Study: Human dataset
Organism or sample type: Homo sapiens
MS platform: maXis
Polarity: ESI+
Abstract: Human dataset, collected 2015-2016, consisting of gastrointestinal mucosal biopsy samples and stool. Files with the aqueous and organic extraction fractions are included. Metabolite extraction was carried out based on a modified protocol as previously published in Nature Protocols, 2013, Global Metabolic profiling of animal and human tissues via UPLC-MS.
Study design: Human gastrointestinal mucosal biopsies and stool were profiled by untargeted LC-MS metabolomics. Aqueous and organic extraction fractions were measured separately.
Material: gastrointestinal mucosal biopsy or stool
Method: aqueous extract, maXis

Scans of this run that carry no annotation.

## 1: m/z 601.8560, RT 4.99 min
{133.085, 1.00}
{144.076, 0.84}
{177.111, 0.82}
{166.089, 0.39}
{221.139, 0.26}
{188.102, 0.22}
{146.093, 0.10}
{155.099, 0.09}
{210.117, 0.09}
{309.190, 0.08}
{131.070, 0.08}
{122.062, 0.08}
{265.161, 0.08}
{102.066, 0.08}
{523.271, 0.07}
{287.144, 0.06}
{435.215, 0.06}
{199.126, 0.06}
{117.095, 0.06}
{178.115, 0.06}
{419.222, 0.06}
{124.078, 0.06}
{375.199, 0.05}

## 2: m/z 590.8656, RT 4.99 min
{133.085, 1.00}
{177.111, 0.64}
{221.137, 0.24}
{144.077, 0.20}
{124.078, 0.15}
{155.099, 0.15}
{166.091, 0.14}
{146.092, 0.12}
{102.066, 0.11}
{188.102, 0.09}
{134.089, 0.07}
{178.115, 0.06}
{120.079, 0.06}
{199.126, 0.05}
{481.261, 0.05}
{219.120, 0.05}
{567.294, 0.05}
{89.059, 0.05}
{265.160, 0.04}
{507.280, 0.04}
{129.099, 0.04}
{113.059, 0.04}
{135.087, 0.04}
{536.316, 0.04}
{419.225, 0.04}
{176.097, 0.04}
{210.117, 0.04}
{393.205, 0.04}
{479.245, 0.03}
{569.318, 0.03}
{117.090, 0.03}
{463.244, 0.03}
{331.169, 0.03}
{397.239, 0.03}
{173.091, 0.03}

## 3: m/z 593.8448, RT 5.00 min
{133.085, 1.00}
{177.111, 0.62}
{144.077, 0.47}
{166.088, 0.30}
{221.137, 0.23}
{124.079, 0.22}
{178.112, 0.14}
{155.099, 0.12}
{102.067, 0.11}
{110.072, 0.11}
{188.102, 0.11}
{437.231, 0.08}
{507.272, 0.07}
{134.088, 0.07}
{435.218, 0.07}
{136.076, 0.07}
{243.117, 0.07}
{525.282, 0.06}
{210.116, 0.06}
{175.099, 0.06}
{146.093, 0.05}
{199.122, 0.05}
{265.162, 0.05}
{131.068, 0.05}
{362.202, 0.05}
{567.289, 0.05}
{375.195, 0.05}
{157.087, 0.05}
{287.137, 0.05}
{147.101, 0.04}
{479.254, 0.04}
{331.169, 0.04}

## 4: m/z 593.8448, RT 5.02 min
{133.085, 1.00}
{144.076, 0.22}
{124.081, 0.21}
{177.113, 0.19}
{102.066, 0.19}
{188.104, 0.19}
{178.111, 0.17}
{110.071, 0.17}
{166.088, 0.15}
{117.088, 0.15}
{222.140, 0.15}
{221.141, 0.14}
{155.098, 0.14}
{169.133, 0.14}
{373.218, 0.13}
{507.264, 0.13}
{479.258, 0.12}
{129.099, 0.11}
{374.771, 0.11}
{103.071, 0.10}
{313.192, 0.10}
{567.283, 0.10}
{511.288, 0.10}
{533.259, 0.10}
{547.342, 0.10}
{187.131, 0.10}
{134.089, 0.09}
{210.122, 0.09}
{111.092, 0.09}
{287.146, 0.09}
{91.077, 0.09}
{395.147, 0.09}
{487.243, 0.09}

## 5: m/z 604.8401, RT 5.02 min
{133.085, 1.00}
{177.111, 0.43}
{102.067, 0.34}
{124.080, 0.24}
{604.835, 0.22}
{155.098, 0.19}
{221.137, 0.16}
{146.093, 0.11}
{131.069, 0.08}
{168.106, 0.08}
{134.089, 0.07}
{199.125, 0.05}
{178.114, 0.05}
{133.110, 0.04}
{144.077, 0.04}
{190.114, 0.04}
{120.081, 0.03}
{117.090, 0.03}
{111.073, 0.03}
{125.084, 0.03}
{103.071, 0.03}
{188.098, 0.03}
{350.183, 0.02}
{239.142, 0.02}
{129.103, 0.02}
{265.168, 0.02}
{113.059, 0.02}
{136.060, 0.02}

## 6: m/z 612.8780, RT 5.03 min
{133.085, 1.00}
{177.111, 0.73}
{144.076, 0.24}
{155.098, 0.19}
{124.080, 0.18}
{221.137, 0.16}
{166.089, 0.15}
{102.067, 0.15}
{188.103, 0.09}
{178.113, 0.08}
{146.092, 0.08}
{199.125, 0.07}
{134.088, 0.06}
{175.097, 0.06}
{309.187, 0.06}
{219.121, 0.05}
{283.173, 0.04}
{287.145, 0.04}
{523.272, 0.04}
{375.198, 0.04}
{129.101, 0.04}
{237.123, 0.04}
{595.314, 0.04}
{168.106, 0.03}
{131.070, 0.03}
{243.152, 0.03}
{393.204, 0.03}
{349.180, 0.03}
{159.103, 0.03}
{567.298, 0.03}
{331.170, 0.03}

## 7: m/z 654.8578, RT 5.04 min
{213.159, 1.00}
{185.164, 0.95}
{312.227, 0.26}
{136.076, 0.21}
{235.143, 0.14}
{417.715, 0.13}
{214.162, 0.13}
{284.139, 0.12}
{256.142, 0.12}
{418.216, 0.10}
{551.291, 0.09}
{186.168, 0.09}
{159.091, 0.06}
{125.070, 0.06}
{313.230, 0.06}
{499.247, 0.05}
{385.186, 0.05}
{263.138, 0.05}
{230.113, 0.05}
{199.143, 0.05}
{369.189, 0.04}
{305.160, 0.04}
{404.224, 0.03}
{552.296, 0.03}
{267.205, 0.03}
{322.186, 0.03}
{450.243, 0.03}
{418.717, 0.03}
{261.122, 0.03}
{433.217, 0.03}
{590.301, 0.03}
{634.325, 0.03}
{415.206, 0.03}
{499.746, 0.03}
{447.292, 0.03}
{120.079, 0.03}

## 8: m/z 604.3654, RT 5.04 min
{133.085, 1.00}
{177.111, 0.47}
{102.067, 0.42}
{155.098, 0.33}
{124.080, 0.27}
{146.093, 0.24}
{144.077, 0.07}
{221.137, 0.07}
{168.106, 0.07}
{134.088, 0.07}
{178.112, 0.06}
{131.070, 0.05}
{175.097, 0.05}
{179.118, 0.04}
{166.090, 0.04}
{111.071, 0.04}
{129.100, 0.04}
{164.103, 0.03}
{203.124, 0.03}
{115.072, 0.03}
{120.080, 0.03}
{127.049, 0.03}
{199.122, 0.03}
{113.060, 0.03}
{601.831, 0.03}
{130.053, 0.03}
{136.061, 0.03}
{219.122, 0.03}
{123.978, 0.02}
{176.096, 0.02}
{265.160, 0.02}
{228.130, 0.02}
{141.070, 0.02}
{421.241, 0.02}
{436.221, 0.02}
{602.316, 0.02}

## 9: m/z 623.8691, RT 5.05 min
{622.029, 1.00}
{540.005, 0.10}
{477.987, 0.04}
{558.015, 0.03}
{133.085, 0.03}
{393.970, 0.03}
{475.993, 0.02}
{455.986, 0.02}
{177.112, 0.02}

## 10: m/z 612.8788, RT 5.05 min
{133.086, 1.00}
{177.111, 0.66}
{144.076, 0.21}
{124.081, 0.20}
{221.137, 0.19}
{102.068, 0.17}
{188.103, 0.15}
{166.089, 0.13}
{155.098, 0.13}
{146.092, 0.13}
{175.094, 0.12}
{134.087, 0.11}
{117.093, 0.10}
{111.073, 0.07}
{159.101, 0.06}
{131.069, 0.06}
{283.142, 0.06}
{481.262, 0.05}
{265.161, 0.05}
{375.191, 0.05}
{120.078, 0.05}
{243.122, 0.05}
{283.171, 0.04}
{523.267, 0.04}
{309.186, 0.04}
{122.062, 0.04}
{331.168, 0.04}
{89.059, 0.04}
{113.060, 0.04}
{129.105, 0.04}
{110.072, 0.04}
{136.065, 0.04}
{151.092, 0.04}
{239.143, 0.04}
{210.109, 0.04}

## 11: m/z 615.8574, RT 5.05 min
{133.085, 1.00}
{177.111, 0.87}
{144.076, 0.46}
{166.089, 0.33}
{124.080, 0.27}
{188.101, 0.22}
{221.135, 0.18}
{134.089, 0.15}
{102.067, 0.14}
{265.166, 0.13}
{117.090, 0.13}
{155.098, 0.11}
{178.115, 0.11}
{210.112, 0.08}
{283.172, 0.07}
{567.293, 0.06}
{175.094, 0.06}
{331.165, 0.06}
{146.093, 0.06}
{199.122, 0.06}
{569.309, 0.05}
{189.110, 0.05}
{153.078, 0.05}
{441.268, 0.05}
{110.071, 0.05}
{595.328, 0.05}
{243.121, 0.05}
{395.210, 0.05}
{481.253, 0.04}

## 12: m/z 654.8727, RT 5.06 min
{213.164, 1.00}
{185.168, 0.87}
{312.234, 0.28}
{136.079, 0.22}
{551.304, 0.16}
{214.166, 0.15}
{417.724, 0.15}
{186.172, 0.15}
{256.148, 0.14}
{235.148, 0.13}
{418.225, 0.11}
{284.144, 0.11}
{125.072, 0.09}
{159.094, 0.07}
{230.118, 0.07}
{263.144, 0.07}
{313.237, 0.06}
{499.255, 0.06}
{171.152, 0.06}
{199.148, 0.05}
{418.725, 0.05}
{261.126, 0.05}
{305.166, 0.05}
{233.133, 0.05}
{119.082, 0.05}
{236.154, 0.04}
{552.307, 0.04}
{285.147, 0.04}
{110.073, 0.04}
{120.082, 0.04}
{175.124, 0.03}
{341.170, 0.03}
{288.141, 0.03}
{212.106, 0.03}
{331.203, 0.03}
{130.068, 0.03}

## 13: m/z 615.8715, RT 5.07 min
{133.088, 1.00}
{177.114, 0.71}
{144.079, 0.45}
{166.094, 0.28}
{120.082, 0.23}
{221.148, 0.22}
{146.097, 0.20}
{134.090, 0.19}
{102.071, 0.19}
{188.110, 0.18}
{110.071, 0.17}
{124.085, 0.16}
{131.077, 0.16}
{287.155, 0.15}
{229.122, 0.15}
{613.351, 0.14}
{148.933, 0.13}
{463.253, 0.13}
{479.247, 0.13}
{176.979, 0.12}
{449.423, 0.12}
{361.164, 0.12}
{199.135, 0.11}
{399.701, 0.11}
{178.117, 0.11}
{190.124, 0.11}
{129.107, 0.11}
{192.078, 0.11}
{232.133, 0.11}
{367.062, 0.11}
{523.281, 0.11}
{136.077, 0.11}
{328.138, 0.11}
{258.152, 0.10}
{231.121, 0.10}
{309.971, 0.10}

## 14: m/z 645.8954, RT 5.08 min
{133.088, 1.00}
{177.116, 0.81}
{144.079, 0.65}
{166.093, 0.59}
{188.106, 0.36}
{221.142, 0.33}
{210.120, 0.20}
{232.134, 0.12}
{155.101, 0.12}
{309.194, 0.10}
{134.093, 0.09}
{124.083, 0.09}
{102.070, 0.09}
{146.097, 0.08}
{265.171, 0.08}
{222.146, 0.06}
{159.101, 0.06}
{375.211, 0.06}
{131.074, 0.06}
{613.347, 0.05}
{479.257, 0.05}
{569.320, 0.05}
{175.098, 0.05}
{254.149, 0.05}
{178.120, 0.05}
{129.106, 0.05}
{644.023, 0.05}

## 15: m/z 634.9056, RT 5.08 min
{133.088, 1.00}
{177.115, 0.77}
{144.079, 0.22}
{102.069, 0.20}
{155.101, 0.20}
{166.094, 0.17}
{221.142, 0.16}
{124.083, 0.14}
{146.097, 0.14}
{134.092, 0.12}
{110.073, 0.09}
{175.099, 0.09}
{178.118, 0.08}
{188.106, 0.07}
{199.128, 0.06}
{212.104, 0.06}
{168.110, 0.05}
{210.117, 0.05}
{131.074, 0.05}
{111.076, 0.04}
{309.195, 0.04}
{237.137, 0.04}
{265.169, 0.04}
{201.114, 0.04}
{213.110, 0.04}
{375.204, 0.04}
{209.103, 0.04}
{251.160, 0.03}
{611.336, 0.03}
{184.110, 0.03}
{120.084, 0.03}
{181.114, 0.03}
{223.157, 0.03}
{113.062, 0.03}
{238.122, 0.03}

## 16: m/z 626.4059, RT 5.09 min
{623.058, 1.00}
{133.091, 0.88}
{177.119, 0.51}
{624.060, 0.47}
{102.072, 0.45}
{155.105, 0.30}
{124.085, 0.29}
{146.100, 0.20}
{541.030, 0.10}
{168.113, 0.09}
{175.103, 0.08}
{111.077, 0.08}
{134.093, 0.07}
{479.014, 0.07}
{221.145, 0.06}
{542.032, 0.06}
{622.053, 0.06}
{559.046, 0.06}
{113.065, 0.05}
{199.136, 0.05}
{540.032, 0.05}
{110.077, 0.05}
{117.095, 0.05}
{120.084, 0.05}
{478.012, 0.05}
{331.966, 0.04}
{103.075, 0.04}
{159.107, 0.04}
{623.870, 0.04}
{144.081, 0.04}
{395.988, 0.04}
{168.008, 0.03}
{394.985, 0.03}
{178.125, 0.03}
{235.120, 0.03}
{207.123, 0.03}

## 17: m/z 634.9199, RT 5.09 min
{133.091, 1.00}
{177.120, 0.57}
{102.071, 0.28}
{144.083, 0.20}
{155.105, 0.16}
{166.096, 0.15}
{124.086, 0.15}
{221.147, 0.14}
{110.076, 0.10}
{188.111, 0.09}
{308.186, 0.09}
{134.094, 0.08}
{212.110, 0.08}
{178.124, 0.07}
{146.101, 0.07}
{265.175, 0.06}
{309.198, 0.06}
{131.075, 0.06}
{199.133, 0.05}
{175.105, 0.05}
{129.108, 0.04}
{467.204, 0.04}
{168.112, 0.04}
{331.183, 0.04}
{238.122, 0.04}
{120.085, 0.04}
{111.077, 0.04}
{210.123, 0.04}
{375.216, 0.04}
{117.094, 0.03}
{611.349, 0.03}
{595.358, 0.03}
{507.297, 0.03}
{393.251, 0.03}
{433.214, 0.03}
{284.155, 0.03}

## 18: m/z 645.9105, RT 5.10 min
{133.091, 1.00}
{177.119, 0.76}
{144.082, 0.75}
{166.096, 0.48}
{221.147, 0.33}
{188.110, 0.29}
{102.072, 0.12}
{124.086, 0.12}
{178.122, 0.11}
{210.126, 0.10}
{134.094, 0.09}
{265.175, 0.09}
{155.104, 0.08}
{287.160, 0.08}
{131.075, 0.08}
{199.135, 0.08}
{146.100, 0.07}
{175.103, 0.07}
{232.137, 0.06}
{347.178, 0.05}
{331.186, 0.05}
{523.296, 0.04}

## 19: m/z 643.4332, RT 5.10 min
{133.091, 1.00}
{177.119, 0.74}
{144.083, 0.39}
{166.097, 0.29}
{188.110, 0.23}
{221.147, 0.19}
{175.102, 0.15}
{146.099, 0.14}
{155.106, 0.14}
{102.071, 0.13}
{124.085, 0.11}
{265.175, 0.10}
{134.094, 0.07}
{210.123, 0.06}
{178.123, 0.06}
{602.054, 0.06}
{199.135, 0.05}
{479.264, 0.05}
{375.213, 0.05}
{219.132, 0.04}
{507.299, 0.04}
{113.062, 0.04}
{551.330, 0.04}
{331.187, 0.04}
{523.290, 0.04}
{266.179, 0.04}
{287.156, 0.04}
{89.062, 0.04}
{309.200, 0.04}
{398.268, 0.04}

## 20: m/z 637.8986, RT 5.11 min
{133.090, 1.00}
{177.119, 0.62}
{166.096, 0.25}
{144.083, 0.25}
{221.147, 0.19}
{124.087, 0.14}
{175.102, 0.11}
{155.106, 0.08}
{222.153, 0.08}
{120.086, 0.07}
{110.075, 0.07}
{102.071, 0.07}
{122.066, 0.07}
{210.124, 0.07}
{567.325, 0.06}
{308.183, 0.06}
{183.117, 0.06}
{188.111, 0.06}
{178.122, 0.06}
{217.092, 0.06}
{458.328, 0.05}
{481.271, 0.05}
{199.103, 0.05}
{212.115, 0.05}
{602.048, 0.05}
{251.155, 0.05}
{238.131, 0.05}
{407.250, 0.05}
{395.283, 0.05}
{327.218, 0.05}
{571.411, 0.05}
{310.203, 0.05}
{523.301, 0.05}
{197.107, 0.05}

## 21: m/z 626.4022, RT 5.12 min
{623.055, 1.00}
{133.090, 0.36}
{624.055, 0.32}
{177.119, 0.16}
{102.070, 0.11}
{124.085, 0.10}
{541.030, 0.09}
{146.098, 0.09}
{542.028, 0.08}
{478.009, 0.07}
{155.105, 0.06}
{622.051, 0.06}
{120.085, 0.05}
{559.036, 0.05}
{110.075, 0.05}
{394.988, 0.04}
{393.982, 0.04}
{457.005, 0.04}
{332.969, 0.04}
{479.009, 0.03}
{168.112, 0.03}
{206.979, 0.03}
{213.091, 0.03}
{477.012, 0.03}
{113.065, 0.03}
{178.120, 0.03}
{540.022, 0.03}
{266.957, 0.03}
{175.104, 0.03}
{169.140, 0.03}
{342.138, 0.03}
{134.095, 0.03}
{221.143, 0.03}
{476.016, 0.03}
{458.003, 0.03}
{480.006, 0.03}

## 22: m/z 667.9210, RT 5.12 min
{133.091, 1.00}
{177.118, 0.94}
{144.082, 0.75}
{166.096, 0.42}
{221.146, 0.37}
{622.051, 0.33}
{188.110, 0.28}
{210.123, 0.21}
{155.103, 0.19}
{178.122, 0.15}
{134.095, 0.11}
{265.175, 0.10}
{309.202, 0.10}
{146.101, 0.10}
{102.071, 0.10}
{375.210, 0.08}
{435.239, 0.08}
{124.085, 0.08}
{199.101, 0.07}
{131.074, 0.07}
{199.132, 0.07}
{419.237, 0.07}
{232.136, 0.07}
{175.100, 0.07}
{169.139, 0.06}
{525.308, 0.06}
{89.062, 0.06}
{611.346, 0.06}
{655.367, 0.06}

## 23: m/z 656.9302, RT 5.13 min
{133.091, 1.00}
{177.118, 0.76}
{221.146, 0.26}
{155.104, 0.22}
{124.085, 0.21}
{144.081, 0.19}
{166.096, 0.16}
{102.070, 0.16}
{199.132, 0.14}
{175.102, 0.13}
{265.173, 0.08}
{188.109, 0.08}
{146.099, 0.08}
{134.094, 0.08}
{131.075, 0.07}
{178.121, 0.06}
{168.112, 0.05}
{120.085, 0.05}
{201.119, 0.05}
{283.184, 0.04}
{135.107, 0.04}
{371.242, 0.04}
{210.124, 0.04}
{117.095, 0.04}
{159.107, 0.04}
{309.203, 0.04}
{185.174, 0.03}
{232.138, 0.03}
{523.296, 0.03}
{481.281, 0.03}
{655.368, 0.03}
{129.108, 0.03}
{611.344, 0.03}
{89.062, 0.03}

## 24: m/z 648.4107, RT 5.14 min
{133.089, 1.00}
{177.117, 0.60}
{124.084, 0.29}
{155.102, 0.25}
{102.070, 0.24}
{146.097, 0.21}
{199.131, 0.09}
{178.120, 0.08}
{134.092, 0.07}
{117.092, 0.05}
{131.075, 0.05}
{111.075, 0.05}
{190.122, 0.04}
{175.099, 0.04}
{113.062, 0.04}
{221.144, 0.04}
{265.170, 0.04}
{115.079, 0.03}
{309.194, 0.03}
{176.106, 0.03}
{89.064, 0.03}
{146.118, 0.03}
{168.111, 0.03}
{120.083, 0.03}
{144.081, 0.03}
{142.093, 0.03}
{166.094, 0.03}
{179.135, 0.02}
{195.122, 0.02}
{645.368, 0.02}
{159.104, 0.02}
{129.104, 0.02}
{161.117, 0.02}

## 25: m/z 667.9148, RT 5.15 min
{133.089, 1.00}
{177.116, 0.70}
{144.080, 0.65}
{166.094, 0.43}
{188.107, 0.28}
{622.045, 0.24}
{221.145, 0.22}
{210.120, 0.18}
{124.083, 0.14}
{155.103, 0.12}
{178.120, 0.11}
{134.092, 0.10}
{265.172, 0.06}
{175.098, 0.06}
{131.073, 0.06}
{232.134, 0.06}
{309.198, 0.05}
{419.240, 0.05}
{254.150, 0.05}
{199.131, 0.05}
{657.383, 0.04}
{102.070, 0.04}
{287.154, 0.04}
{146.098, 0.04}
{525.300, 0.04}
{222.146, 0.04}

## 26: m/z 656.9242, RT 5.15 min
{133.089, 1.00}
{177.117, 0.75}
{144.081, 0.33}
{102.070, 0.23}
{155.103, 0.22}
{221.145, 0.21}
{166.094, 0.16}
{175.100, 0.14}
{124.083, 0.11}
{188.108, 0.09}
{199.130, 0.09}
{265.171, 0.07}
{117.094, 0.07}
{129.106, 0.07}
{146.098, 0.07}
{113.062, 0.06}
{210.124, 0.06}
{131.074, 0.06}
{178.119, 0.05}
{347.183, 0.05}
{120.084, 0.05}
{397.253, 0.05}
{134.092, 0.05}
{463.271, 0.05}
{135.104, 0.04}
{159.101, 0.04}
{353.228, 0.04}
{613.359, 0.04}
{309.200, 0.04}
{145.086, 0.04}
{523.285, 0.04}
{136.080, 0.04}
{287.155, 0.04}
{207.118, 0.04}

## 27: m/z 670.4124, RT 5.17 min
{133.087, 1.00}
{177.115, 0.43}
{155.101, 0.29}
{124.082, 0.27}
{102.069, 0.21}
{221.141, 0.20}
{144.079, 0.13}
{146.095, 0.12}
{188.105, 0.09}
{134.091, 0.08}
{175.100, 0.08}
{622.038, 0.07}
{166.092, 0.06}
{168.110, 0.06}
{117.094, 0.06}
{131.072, 0.05}
{178.118, 0.05}
{161.119, 0.04}
{265.168, 0.04}
{120.083, 0.03}
{113.060, 0.03}
{306.152, 0.03}
{199.130, 0.03}
{232.132, 0.03}
{115.077, 0.03}
{243.159, 0.03}
{157.085, 0.03}
{667.877, 0.03}
{164.106, 0.03}
{201.124, 0.03}
{111.074, 0.03}
{103.071, 0.02}
{667.378, 0.02}
{229.120, 0.02}
{179.123, 0.02}
{210.117, 0.02}

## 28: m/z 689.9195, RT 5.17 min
{133.088, 1.00}
{177.115, 0.78}
{166.092, 0.64}
{144.078, 0.63}
{221.141, 0.33}
{188.105, 0.28}
{210.119, 0.15}
{124.082, 0.13}
{178.116, 0.12}
{232.131, 0.12}
{155.100, 0.12}
{134.091, 0.10}
{102.068, 0.09}
{199.126, 0.08}
{265.166, 0.08}
{131.072, 0.07}
{254.148, 0.07}
{175.098, 0.07}
{309.193, 0.06}
{117.092, 0.05}
{287.152, 0.05}
{611.333, 0.05}
{567.307, 0.05}
{419.230, 0.04}
{129.105, 0.04}
{613.352, 0.04}

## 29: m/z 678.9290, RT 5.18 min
{133.088, 1.00}
{177.114, 0.71}
{144.078, 0.31}
{155.101, 0.24}
{124.082, 0.22}
{166.092, 0.19}
{221.142, 0.19}
{102.069, 0.16}
{178.118, 0.10}
{175.097, 0.09}
{134.090, 0.09}
{188.106, 0.07}
{146.096, 0.07}
{265.168, 0.07}
{199.127, 0.07}
{117.092, 0.06}
{309.196, 0.06}
{168.107, 0.05}
{113.062, 0.04}
{331.176, 0.03}
{131.073, 0.03}
{391.197, 0.03}
{219.125, 0.03}
{89.061, 0.03}
{189.107, 0.03}
{210.119, 0.03}
{122.066, 0.03}
{203.127, 0.02}
{353.218, 0.02}
{611.329, 0.02}
{639.362, 0.02}
{232.132, 0.02}

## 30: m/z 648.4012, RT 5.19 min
{133.087, 1.00}
{177.114, 0.52}
{237.136, 0.47}
{110.071, 0.41}
{345.227, 0.34}
{102.069, 0.34}
{144.079, 0.34}
{458.316, 0.28}
{451.265, 0.25}
{493.232, 0.25}
{124.083, 0.24}
{129.103, 0.24}
{131.072, 0.23}
{243.125, 0.22}
{350.225, 0.22}
{645.876, 0.21}
{254.149, 0.20}
{213.162, 0.20}
{166.093, 0.20}
{311.173, 0.19}
{426.258, 0.19}
{315.129, 0.19}
{178.120, 0.19}
{530.363, 0.18}
{531.357, 0.18}
{251.151, 0.18}
{500.254, 0.17}
{484.255, 0.17}
{164.120, 0.17}
{232.139, 0.16}
{416.262, 0.16}
{226.155, 0.16}
{159.096, 0.15}
{353.216, 0.15}
{155.095, 0.15}
{215.101, 0.15}
